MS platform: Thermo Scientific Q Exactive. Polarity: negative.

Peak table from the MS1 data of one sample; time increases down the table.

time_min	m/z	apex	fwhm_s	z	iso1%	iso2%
2.80	159.066	5.2e4	6	-	-	-
2.80	90.010	5.2e4	7	-	-	-
2.80	197.093	4.7e4	4	-	-	-
2.80	180.041	4.2e4	14	-	-	-
2.80	121.004	4.0e4	201	-	-	-
2.81	159.064	1.6e5	6	-	-	-
2.81	467.102	8.7e4	3	-	-	-
2.81	209.067	8.2e4	4	-	-	-
2.81	156.103	6.0e4	7	-	-	-
2.81	224.056	5.4e4	6	-	-	-
2.81	215.837	5.2e4	6	-	-	-
2.81	130.931	4.8e4	5	-	-	-
2.81	134.866	4.8e4	3	-	-	-
2.81	167.836	4.6e4	3	-	-	-
2.81	155.082	4.4e4	25	-	-	-
2.81	213.149	4.3e4	7	-	-	-
2.81	84.009	4.2e4	6	-	-	-
2.81	200.093	4.0e4	9	-	-	-
2.81	229.009	4.0e4	59	-	-	-
2.81	209.934	3.7e4	6	-	-	-
2.82	163.076	1.7e5	5	-	-	-
2.82	301.005	1.4e5	6	-	-	-
2.82	299.259	9.8e4	3	-	-	-
2.82	385.178	9.3e4	6	-	-	-
2.82	196.025	8.6e4	6	-	-	-
2.82	445.186	7.6e4	4	-	-	-
2.82	250.981	6.7e4	6	-	-	-
2.82	355.168	6.3e4	3	-	-	-
2.82	435.055	5.6e4	2	-	-	-
2.82	465.104	5.3e4	5	-	-	-
2.82	378.053	4.9e4	2	-	-	-
2.82	80.893	4.6e4	6	-	-	-
2.82	134.865	4.4e4	9	-	-	-
2.82	186.077	4.3e4	6	-	-	-
2.82	78.896	4.2e4	6	-	-	-
2.82	112.040	4.1e4	8	-	-	-
2.82	213.784	4.0e4	6	-	-	-
2.82	281.248	3.8e4	9	-	-	-
2.82	118.918	3.8e4	18	-	-	-
2.82	455.219	3.7e4	2	-	-	-
2.83	149.060	1.2e5	5	-	-	-
2.83	230.965	1.0e5	5	-	-	-
2.83	132.082	6.5e4	4	-	-	-
2.83	454.051	6.2e4	5	-	-	-
2.83	94.951	6.1e4	21	-	-	-
2.83	240.994	5.5e4	4	-	-	-
2.83	274.915	5.4e4	4	-	-	-
2.83	176.071	4.2e4	5	-	-	-
2.83	530.465	3.9e4	8	-	-	-
2.83	489.343	3.7e4	6	-	-	-
2.84	151.040	1.0e5	26	-	-	-
2.84	203.082	8.4e4	4	-	-	-
2.84	166.014	6.8e4	14	-	-	-
2.84	213.015	6.7e4	10	-	-	-
2.84	98.949	5.5e4	7	-	-	-
2.84	105.960	5.3e4	188	-	-	-
2.84	107.050	5.2e4	9	-	-	-
2.84	276.912	5.1e4	5	-	-	-
2.84	242.176	5.0e4	9	-	-	-
2.84	180.030	4.4e4	5	-	-	-
2.84	99.926	4.3e4	10	-	-	-
2.84	167.044	4.3e4	4	-	-	-
2.84	178.815	4.0e4	5	-	-	-
2.84	141.067	4.0e4	13	-	-	-
2.84	295.085	3.9e4	15	-	-	-
2.85	138.056	5.7e4	28	-	-	-
2.85	512.289	5.0e4	7	-	-	-
2.85	211.046	3.6e4	4	-	-	-
2.86	389.048	3.4e5	2	-	-	-
2.86	78.959	4.2e4	4	-	-	-
2.87	226.061	4.2e5	6	-	-	-
2.87	114.019	5.9e4	5	-	-	-
2.87	255.171	5.8e4	5	-	-	-
2.87	144.066	5.6e4	36	-	-	-
2.87	405.286	4.9e4	7	-	-	-
2.87	318.167	4.5e4	5	-	-	-
2.88	491.358	3.8e5	5	1	26	-
2.88	150.009	8.0e4	5	-	-	-
2.88	206.009	7.8e4	6	-	-	-
2.88	151.006	5.9e4	5	-	-	-
2.88	494.332	4.9e4	4	-	-	-
2.88	157.040	4.7e4	6	-	-	-
2.88	461.311	4.3e4	6	-	-	-
2.89	101.024	3.4e5	7	1	4	-
2.89	169.098	2.0e5	6	1	11	-
2.89	189.067	3.8e4	7	-	-	-
2.90	190.051	3.2e5	6	1	11	-
2.90	218.046	1.7e5	6	-	-	-
2.90	142.087	1.7e5	6	-	-	-
2.90	165.108	9.2e4	6	-	-	-
2.90	150.002	5.2e4	17	-	-	-
2.91	241.039	3.9e5	6	1	6	9
2.91	336.898	8.8e4	19	-	-	-
2.91	242.038	6.6e4	6	-	-	-
2.91	301.060	6.4e4	6	-	-	-
2.91	195.033	3.8e4	5	-	-	-
2.92	466.301	6.2e4	6	1	24	-
2.92	272.883	4.0e4	16	-	-	-
2.92	223.037	4.0e4	4	-	-	-
2.93	129.092	2.2e5	8	-	-	-
